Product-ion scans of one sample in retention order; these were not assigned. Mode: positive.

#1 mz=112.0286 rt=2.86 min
mz = [75.011,82.981,83.060,84.015,86.976,90.017,93.021,99.021,100.991,102.023,103.023,112.029];
intensity = [57,115,54,393,45,171,999,477,33,72,35,909];

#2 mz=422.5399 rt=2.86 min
mz = [98.973,117.090,120.008,125.992,131.001,149.015,167.023,168.030,194.922,204.970,224.962,227.930,231.947,243.949,246.986,247.936,254.925,267.938,269.936,307.919,316.981,325.893,348.972,356.961,376.415,377.015,397.962,413.938];
intensity = [161,161,150,113,999,526,612,118,113,129,156,129,145,150,145,258,129,118,140,145,166,183,145,124,124,494,183,140];

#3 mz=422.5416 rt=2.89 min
mz = [131.002,149.011,167.025,178.012,185.031,203.018,212.854,212.906,226.021,245.936,247.072,247.934,252.948,253.987,259.035,267.945,271.087,275.030,290.933,321.854,329.055,329.961,373.968,374.955,375.955,376.712,377.018,399.852];
intensity = [781,831,336,201,227,252,210,218,210,361,193,285,294,252,269,210,269,210,336,243,227,243,201,210,227,260,999,285];

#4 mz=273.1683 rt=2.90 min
mz = [111.119,112.989,125.043,132.931,151.935,169.020,182.949,198.995,199.952,206.925,210.952,236.161,238.007,253.882,273.166];
intensity = [48,75,99,115,64,94,83,64,78,91,46,64,81,62,999];

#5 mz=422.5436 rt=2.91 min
mz = [112.995,117.037,131.002,149.014,150.019,164.979,167.022,170.057,185.004,191.957,198.978,201.018,213.945,234.983,243.942,251.883,256.988,264.994,287.973,329.877,331.161,345.030,376.934,377.016,381.154,386.026,397.040,413.986];
intensity = [170,178,599,644,170,178,688,185,207,340,200,222,222,192,244,207,207,244,252,178,244,192,296,999,363,244,333,289];

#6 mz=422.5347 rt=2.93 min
mz = [119.002,131.001,149.011,151.953,167.021,168.004,185.040,206.977,243.941,247.938,250.956,267.933,285.940,289.940,298.000,317.994,331.952,347.038,351.184,351.862,351.980,376.728,377.012,380.650,393.971,397.017,398.961,415.994];
intensity = [241,999,753,212,135,140,217,125,241,159,125,140,208,159,125,135,135,140,169,135,159,159,555,140,246,140,198,179];

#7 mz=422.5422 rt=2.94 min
mz = [101.057,119.001,131.002,132.002,149.012,167.012,185.951,227.206,230.972,245.939,247.931,267.937,278.842,290.006,296.956,330.350,354.187,375.052,376.367,376.455,376.758,377.016,377.260,377.328,386.026,391.984,393.974,410.967];
intensity = [141,205,628,141,316,201,154,166,158,158,201,192,171,137,145,145,128,128,158,269,218,999,171,149,209,158,179,145];

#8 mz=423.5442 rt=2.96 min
mz = [86.976,131.002,132.004,136.934,140.073,149.012,167.024,169.115,224.970,229.917,242.926,245.935,267.932,270.939,274.256,274.934,327.997,349.010,354.111,376.156,376.869,377.018,378.026,381.022,383.861,386.023,394.978,397.025];
intensity = [186,271,158,135,175,942,423,175,169,265,164,231,175,141,164,192,158,164,141,164,147,999,147,226,181,305,243,243];

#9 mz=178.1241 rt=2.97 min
mz = [91.057,119.049,121.029,125.017,131.001,135.926,148.031,149.014,164.054,165.976,167.016,169.977,178.124];
intensity = [122,281,65,65,53,45,65,244,49,49,102,41,999];

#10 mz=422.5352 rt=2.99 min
mz = [86.976,112.090,112.994,131.000,132.006,149.012,167.025,202.975,244.103,245.944,246.917,247.947,257.225,267.156,297.929,309.956,333.953,341.201,360.811,374.016,375.296,376.463,376.671,376.788,377.023,377.746,378.019,386.022];
intensity = [145,206,157,999,206,648,545,170,145,321,164,176,145,145,164,170,145,200,260,194,182,236,182,157,630,182,236,375];

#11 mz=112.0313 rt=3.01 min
mz = [84.013,90.017,93.021,94.025,97.011,98.936,99.023,99.138,112.029];
intensity = [72,197,999,53,155,58,160,49,770];

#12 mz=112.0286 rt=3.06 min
mz = [75.012,81.010,82.981,84.016,87.003,88.946,90.019,93.021,93.118,99.021,103.023,106.015,108.026,109.020,112.028];
intensity = [59,32,38,117,55,32,73,999,54,330,45,46,36,47,575];

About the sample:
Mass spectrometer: maXis
Study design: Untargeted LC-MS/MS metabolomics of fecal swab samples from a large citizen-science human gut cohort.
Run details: run type: blank
Title: AmericanGut3K dataset
Keywords: Fecal
MassIVE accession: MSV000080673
